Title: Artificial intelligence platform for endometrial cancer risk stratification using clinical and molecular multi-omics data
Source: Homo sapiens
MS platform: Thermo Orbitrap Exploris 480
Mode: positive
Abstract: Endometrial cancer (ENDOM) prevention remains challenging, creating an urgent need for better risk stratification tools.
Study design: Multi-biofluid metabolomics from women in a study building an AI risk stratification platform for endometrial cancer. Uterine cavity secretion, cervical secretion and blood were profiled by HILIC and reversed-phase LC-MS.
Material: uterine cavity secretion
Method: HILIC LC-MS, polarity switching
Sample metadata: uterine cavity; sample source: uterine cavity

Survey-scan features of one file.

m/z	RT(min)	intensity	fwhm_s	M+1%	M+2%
817.056	1.58	6.0e5	7	-	-
720.505	1.60	1.7e6	22	45	-
716.953	1.60	6.0e5	4	-	-
364.342	1.60	5.5e5	15	-	-
495.220	1.60	5.0e5	9	-	-
258.279	1.61	4.7e6	11	-	-
244.264	1.61	1.2e6	15	-	-
573.732	1.61	8.0e5	8	-	-
592.390	1.61	6.5e5	15	-	-
870.599	1.61	6.1e5	14	-	-
408.340	1.61	6.1e5	15	-	-
848.556	1.62	3.3e6	16	-	-
459.280	1.62	2.8e6	16	-	-
549.713	1.62	1.8e6	13	82	-
608.132	1.62	1.7e6	13	-	-
126.066	1.62	1.0e6	29	-	-
816.550	1.62	9.8e5	11	-	-
451.194	1.62	8.9e5	14	-	-
560.327	1.62	5.8e5	11	-	-
112.052	1.62	5.7e5	18	-	-
477.860	1.62	5.5e5	8	-	-
386.255	1.62	5.4e5	11	-	-
453.398	1.62	5.2e5	8	-	-
88.066	1.62	4.7e5	8	-	-
109.040	1.63	9.9e5	39	-	-
404.249	1.63	9.8e5	26	-	-
521.385	1.63	8.8e5	15	-	-
78.388	1.63	8.1e5	20	-	-
566.365	1.63	5.3e5	4	-	-
212.237	1.65	2.8e6	5	13	-
259.283	1.65	1.0e6	11	-	-
112.052	1.65	7.0e5	3	-	-
72.081	1.65	5.5e5	5	-	-
724.527	1.66	3.4e6	13	51	-
696.973	1.66	1.6e6	13	-	-
116.071	1.66	1.0e6	11	-	-
85.076	1.66	8.7e5	31	-	-
554.426	1.66	7.6e5	11	-	-
686.454	1.66	5.7e5	6	-	-
386.238	1.67	4.0e6	28	-	-
